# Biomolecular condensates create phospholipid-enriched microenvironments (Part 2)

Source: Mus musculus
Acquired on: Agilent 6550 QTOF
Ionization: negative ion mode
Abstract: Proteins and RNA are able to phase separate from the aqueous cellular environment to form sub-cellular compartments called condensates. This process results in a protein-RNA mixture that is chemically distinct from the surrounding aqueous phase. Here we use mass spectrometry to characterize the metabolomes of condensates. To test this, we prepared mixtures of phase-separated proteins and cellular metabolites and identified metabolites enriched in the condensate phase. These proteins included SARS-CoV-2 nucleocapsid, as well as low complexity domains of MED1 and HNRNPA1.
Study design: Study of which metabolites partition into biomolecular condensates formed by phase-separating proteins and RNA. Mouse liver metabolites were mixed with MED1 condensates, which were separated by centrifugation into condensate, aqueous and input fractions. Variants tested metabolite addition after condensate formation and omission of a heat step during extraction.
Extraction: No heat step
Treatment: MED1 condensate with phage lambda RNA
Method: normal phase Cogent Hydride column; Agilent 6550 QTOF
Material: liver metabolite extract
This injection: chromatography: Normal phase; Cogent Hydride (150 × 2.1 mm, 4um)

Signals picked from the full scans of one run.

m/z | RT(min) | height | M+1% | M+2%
212.003 | 0.84 | 2.2e5 | - | -
279.164 | 0.84 | 2.0e5 | 17 | -
351.221 | 0.84 | 1.7e5 | 22 | 79
337.204 | 0.84 | 1.6e5 | 18 | -
309.173 | 0.84 | 1.5e5 | - | -
323.188 | 0.84 | 1.4e5 | 17 | -
333.008 | 0.84 | 1.2e5 | 25 | -
188.984 | 0.84 | 1.0e5 | - | -
349.003 | 0.84 | 1.0e5 | 25 | -
395.248 | 0.84 | 1.0e5 | - | -
187.007 | 0.84 | 9.5e4 | - | -
172.992 | 0.84 | 9.4e4 | - | -
381.234 | 0.84 | 9.3e4 | - | -
465.304 | 0.84 | 6.9e4 | - | -
201.023 | 0.84 | 6.1e4 | - | -
367.222 | 0.84 | 5.6e4 | - | -
311.170 | 0.86 | 1.2e7 | 18 | 4
325.185 | 0.86 | 1.1e7 | 18 | 5
339.201 | 0.86 | 6.2e6 | 20 | 5
297.154 | 0.86 | 3.6e6 | 16 | -
435.958 | 0.86 | 8.4e5 | 9 | 8
417.210 | 0.86 | 4.4e5 | 28 | 7
280.953 | 0.86 | 2.0e5 | - | -
421.942 | 0.86 | 8.5e4 | - | -
485.134 | 0.86 | 7.8e4 | - | -
403.195 | 0.86 | 7.7e4 | - | -
499.149 | 0.86 | 7.0e4 | - | -
574.243 | 0.86 | 6.5e4 | 31 | -
588.259 | 0.86 | 5.7e4 | - | -
451.953 | 0.86 | 5.0e4 | - | -
513.164 | 0.86 | 4.6e4 | - | -
603.259 | 0.88 | 2.2e5 | 33 | 10
617.275 | 0.88 | 2.1e5 | 34 | 11
411.094 | 0.88 | 1.6e5 | 32 | 11
134.895 | 0.88 | 1.5e5 | - | -
425.109 | 0.88 | 1.4e5 | 30 | 11
631.291 | 0.88 | 1.3e5 | 35 | -
439.124 | 0.88 | 8.4e4 | 31 | -
589.245 | 0.88 | 6.8e4 | 36 | -
557.238 | 0.88 | 6.1e4 | 28 | -
136.892 | 0.88 | 5.5e4 | - | -
318.983 | 0.88 | 4.5e4 | - | -
368.980 | 0.88 | 4.5e4 | - | -
168.990 | 0.91 | 2.5e5 | - | -
665.391 | 0.93 | 1.1e5 | 44 | 20
212.981 | 0.93 | 7.7e4 | - | -
637.360 | 0.94 | 2.8e5 | 41 | 16
651.375 | 0.94 | 2.3e5 | 42 | 17
623.344 | 0.94 | 2.2e5 | 40 | 16
609.328 | 0.94 | 9.3e4 | 35 | 16
473.282 | 0.94 | 5.6e4 | 32 | -
254.982 | 0.96 | 1.9e5 | 9 | -
61.988 | 0.99 | 1.0e6 | - | -
248.974 | 1.01 | 4.5e6 | 2 | -
207.012 | 1.01 | 2.4e5 | 12 | 8
110.976 | 1.01 | 1.8e5 | - | -
161.914 | 1.03 | 1.5e6 | - | -
162.914 | 1.03 | 1.7e5 | - | -
178.845 | 1.03 | 1.5e5 | - | -
180.842 | 1.03 | 1.5e5 | - | -
159.920 | 1.03 | 7.2e4 | - | -
163.914 | 1.03 | 4.8e4 | - | -
133.992 | 1.04 | 1.5e6 | 4 | 5
485.282 | 1.04 | 3.1e5 | 31 | -
233.917 | 1.04 | 2.3e5 | 15 | -
171.011 | 1.04 | 1.6e5 | - | -
426.083 | 1.04 | 1.3e5 | 19 | -
80.965 | 1.04 | 1.1e5 | - | -
497.167 | 1.06 | 8.3e4 | 29 | -
397.075 | 1.06 | 5.9e4 | - | -
218.989 | 1.06 | 4.7e4 | - | -
158.939 | 1.08 | 1.1e5 | - | -
248.081 | 1.08 | 1.1e5 | 34 | -
116.929 | 1.09 | 2.1e5 | - | -
391.008 | 1.09 | 1.1e5 | 26 | 16
501.179 | 1.09 | 6.1e4 | 27 | -
496.273 | 1.09 | 5.7e4 | 35 | -
194.906 | 1.09 | 5.5e4 | - | -
515.194 | 1.09 | 4.7e4 | - | -
309.102 | 1.09 | 4.5e4 | - | -
512.269 | 1.13 | 4.0e5 | 31 | 9
138.985 | 1.13 | 4.9e4 | - | -
170.997 | 1.14 | 1.2e5 | - | -
153.869 | 1.14 | 8.7e4 | - | -
155.866 | 1.16 | 5.8e4 | - | -
273.008 | 1.19 | 5.7e4 | 28 | -
191.020 | 1.21 | 8.6e4 | - | -
252.015 | 1.23 | 4.8e4 | - | -
261.009 | 1.23 | 4.7e4 | - | -
136.892 | 1.24 | 4.9e5 | - | -
498.290 | 1.24 | 4.4e5 | 31 | 8
132.901 | 1.24 | 7.5e4 | - | -
137.892 | 1.24 | 5.9e4 | - | -
134.895 | 1.26 | 1.5e6 | - | -
135.895 | 1.26 | 1.6e5 | - | -
903.334 | 1.27 | 1.8e5 | 60 | 54
946.348 | 1.29 | 4.0e5 | 58 | 18
686.269 | 1.29 | 6.8e4 | 32 | 44
658.238 | 1.29 | 5.2e4 | - | -
919.331 | 1.31 | 2.8e6 | 55 | 45
